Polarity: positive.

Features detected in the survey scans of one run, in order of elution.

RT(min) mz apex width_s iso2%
4.11 1522.307 2.2e1 3 -
4.11 787.224 2.1e1 3 -
4.12 580.136 1.1e1 4 -
4.13 115.970 1.3e1 2 -
4.14 1035.231 1.6e1 4 -
4.14 110.019 1.2e1 7 -
4.14 448.099 4.5e1 3 -
4.14 159.098 2.4e1 4 -
4.17 773.193 4.9e1 3 -
4.17 610.272 3.0e1 4 -
4.17 774.185 2.4e1 3 -
4.17 901.643 1.2e1 4 -
4.18 610.261 3.6e1 6 -
4.18 549.149 2.4e1 4 -
4.18 618.564 2.2e1 3 -
4.18 1131.319 1.9e1 3 -
4.18 331.055 1.8e1 4 -
4.18 621.061 1.3e1 4 -
4.19 330.548 4.5e1 5 -
4.19 592.615 3.4e1 4 -
4.19 1747.377 2.9e1 3 -
4.19 551.143 3.5e1 4 -
4.19 659.102 3.1e1 5 -
4.19 563.205 2.8e1 5 -
4.19 568.728 2.4e1 5 -
4.19 158.002 1.2e1 8 -
4.19 531.580 1.1e1 4 -
4.22 171.992 1.2e1 5 -
4.23 481.262 2.1e1 4 -
4.24 177.057 3.4e1 4 -
4.24 655.195 5.4e1 4 -
4.24 361.146 1.8e1 4 -
4.25 801.241 3.4e1 3 -
4.25 656.188 1.8e1 3 -
4.26 611.157 3.3e1 5 -
4.27 111.987 1.5e1 5 -
4.29 341.137 2.4e1 3 -
4.29 112.017 1.8e1 18 -
4.30 563.209 3.0e1 3 -
4.30 110.018 1.2e1 13 -
4.30 1211.305 3.6e1 2 -
4.30 449.106 3.4e1 3 -
4.30 946.670 1.3e1 2 -
4.32 536.234 2.7e1 3 -
4.32 154.995 1.6e1 6 -
4.32 114.968 1.2e1 10 -
4.33 435.217 1.6e1 4 -
4.33 112.961 1.6e1 6 -
4.33 145.935 1.4e1 9 -
4.33 540.179 1.4e1 3 -
4.35 141.961 4.4e1 5 -
4.35 338.096 1.5e1 2 -
4.36 169.982 1.2e1 14 -
4.38 741.210 4.2e1 4 -
4.38 689.205 1.1e1 4 -
4.40 105.036 3.3e1 3 -
4.40 573.100 3.1e1 4 -
4.40 525.294 2.8e1 2 -
4.40 115.965 1.3e1 20 -
4.41 197.082 3.7e1 3 -
4.41 186.958 3.6e1 20 -
4.41 147.051 2.7e1 4 -
4.41 364.029 1.5e1 3 -
4.41 407.062 2.5e1 3 -
4.41 577.160 2.5e1 13 -
4.41 567.163 1.4e1 4 -
4.42 655.197 4.3e1 3 -
4.42 345.156 2.4e1 2 -
4.42 159.973 1.4e1 4 -
4.43 801.187 4.3e1 3 -
4.43 843.135 2.8e1 2 -
4.43 340.056 1.6e1 4 -
4.43 1596.292 1.3e1 3 -
4.43 814.142 1.1e1 3 -
4.44 664.092 3.6e1 4 -
4.44 772.229 2.0e1 4 -
4.45 804.428 1.9e1 4 -
4.46 219.102 4.8e1 3 -
4.46 792.234 1.4e1 5 -
4.46 100.509 1.1e1 6 -
4.48 249.117 1.3e1 3 -
4.49 128.955 4.6e1 6 -
4.49 736.743 1.8e1 5 -
4.50 737.087 3.5e1 3 -
4.50 736.732 1.8e1 4 -
4.50 112.960 1.3e1 3 -
4.52 611.166 2.3e1 6 -
4.52 111.987 2.1e1 11 -
4.52 159.967 1.4e1 8 -
4.52 771.227 5.0e1 3 -
4.53 801.224 4.1e1 2 -
4.53 405.124 2.2e1 4 -
4.53 169.976 1.3e1 12 -
4.54 567.165 2.6e1 2 -
4.54 705.131 2.2e1 4 -
4.56 154.995 1.7e1 4 -
4.57 851.265 2.0e1 4 -
4.57 594.178 2.0e1 3 -
4.57 339.079 1.4e1 5 -
4.57 171.995 1.5e1 5 -
